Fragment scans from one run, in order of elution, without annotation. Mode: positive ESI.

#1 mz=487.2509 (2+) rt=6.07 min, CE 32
70.0655 [277]  72.0809 [690]
84.0445 [291]  84.0811 [268]
86.0966 [313]  106.0500 [192]
110.0720 [290]  120.0807 [736]
129.1018 [312]  186.1245 [652]
201.1234 [1000]  229.1187 [301]
478.2452 [456]  478.7504 [205]
532.2727 [597]  604.8221 [347]
746.3719 [290]  760.3779 [364]

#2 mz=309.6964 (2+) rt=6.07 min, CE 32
84.0444 [247]  84.0807 [368]
101.0712 [133]  110.0716 [137]
130.0869 [84]  156.0780 [90]
218.8699 [135]  256.1866 [208]
256.6888 [83]  264.1847 [216]
278.1804 [406]  278.6856 [111]
287.1850 [188]  300.6800 [122]
309.6964 [1000]  334.2389 [210]
426.2767 [119]  454.2705 [93]

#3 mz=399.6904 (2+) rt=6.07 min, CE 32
70.0653 [770]  84.0443 [459]
84.0800 [337]  110.0717 [1000]
126.4728 [249]  154.5410 [280]
215.5769 [353]  269.8928 [270]
302.7891 [444]  412.1973 [296]
424.1878 [335]  519.9776 [295]

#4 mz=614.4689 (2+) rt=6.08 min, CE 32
86.0965 [677]  110.0718 [1000]
112.1120 [217]  129.1024 [398]
130.0499 [214]  147.0774 [273]
157.1333 [310]  201.1243 [251]
231.0976 [220]  268.1685 [279]
598.3082 [318]  598.5566 [487]
598.8040 [329]  602.8131 [994]
603.0629 [595]  603.3083 [272]
714.3571 [551]  714.6854 [263]

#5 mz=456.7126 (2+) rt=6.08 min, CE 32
70.0653 [115]  86.0965 [223]
87.1001 [66]  110.0715 [403]
111.0750 [128]  156.0771 [1000]
157.0801 [522]  158.0817 [100]
159.0736 [59]  187.0728 [34]
229.1551 [35]  252.1514 [38]
269.1610 [77]  270.1660 [114]
271.1660 [31]  341.2009 [34]
438.2187 [55]  439.2107 [57]

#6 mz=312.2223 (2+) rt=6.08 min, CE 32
84.0810 [142]  84.3684 [66]
86.0971 [113]  91.0545 [108]
110.0723 [225]  112.1121 [102]
129.1392 [113]  156.0776 [208]
281.0482 [320]  297.0483 [118]
299.0626 [1000]  303.1735 [125]
315.8938 [74]  387.7451 [81]
580.6937 [74]

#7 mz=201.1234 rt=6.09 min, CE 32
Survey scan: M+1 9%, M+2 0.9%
73.0285 [88]  85.0395 [34]
86.0965 [1000]  88.0394 [70]
96.0810 [58]  98.0237 [110]
100.0394 [147]  113.1075 [67]
138.0917 [158]  141.1023 [373]
142.0862 [52]  155.0381 [21]
156.1022 [456]  173.0486 [41]
183.1131 [124]  184.0969 [130]
201.1199 [608]

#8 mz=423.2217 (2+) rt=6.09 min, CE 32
72.0808 [402]  88.0398 [39]
127.0869 [79]  142.0860 [116]
169.0978 [61]  187.1079 [1000]
188.1114 [47]  201.1243 [92]
215.1026 [277]  229.1181 [87]
274.1868 [64]  287.1349 [60]
316.1750 [66]  403.2308 [212]
502.3009 [38]  532.2712 [185]
631.3409 [334]  632.3442 [86]

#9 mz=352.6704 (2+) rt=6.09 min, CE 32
86.0964 [128]  87.0551 [98]
110.0713 [546]  156.0769 [838]
178.0579 [68]  186.0876 [51]
201.1234 [350]  229.1175 [118]
269.1585 [84]  339.1650 [54]
343.1612 [150]  352.6705 [1000]
408.1818 [66]  414.1986 [158]
476.2234 [49]  521.2675 [67]
549.2621 [62]  682.3489 [118]

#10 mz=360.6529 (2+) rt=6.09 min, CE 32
86.0965 [93]  110.0714 [582]
120.0815 [68]  156.0768 [189]
207.1134 [118]  208.1149 [52]
215.0834 [63]  223.5938 [86]
246.5989 [128]  280.1376 [149]
294.1339 [89]  294.6276 [95]
303.1398 [608]  303.6410 [136]
308.1356 [57]  338.0963 [50]
360.6530 [1000]  583.2352 [65]

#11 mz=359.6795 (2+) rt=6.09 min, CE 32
60.0446 [95]  87.0553 [95]
101.0709 [97]  110.0714 [310]
120.0809 [443]  144.0808 [71]
156.0769 [464]  162.0915 [150]
173.1284 [102]  207.1129 [1000]
208.1161 [88]  235.1078 [107]
248.1134 [64]  249.0990 [101]
266.1244 [82]  267.1092 [153]
303.1375 [113]  484.2514 [229]

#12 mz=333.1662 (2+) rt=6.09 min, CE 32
86.0964 [382]  88.0394 [243]
110.0714 [728]  115.0503 [112]
141.0658 [65]  141.1022 [113]
155.1180 [168]  156.0770 [1000]
183.1131 [340]  201.1235 [490]
269.1599 [54]  280.6443 [59]
289.1590 [102]  289.6574 [59]
315.6475 [59]  340.1974 [74]
437.2145 [281]  438.2177 [56]

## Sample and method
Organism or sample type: Homo sapiens
Instrument: Thermo Q Exactive HF-X Orbitrap
This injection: clinical group: normal semen quality; birth outcome: Not-live birth; material: seminal plasma; seminal quality: NSQ; chromatography: Reversed phase; Acquity UPLC HSS T3 C18 (100 x 2.1mm, 1.8um)
Dataset: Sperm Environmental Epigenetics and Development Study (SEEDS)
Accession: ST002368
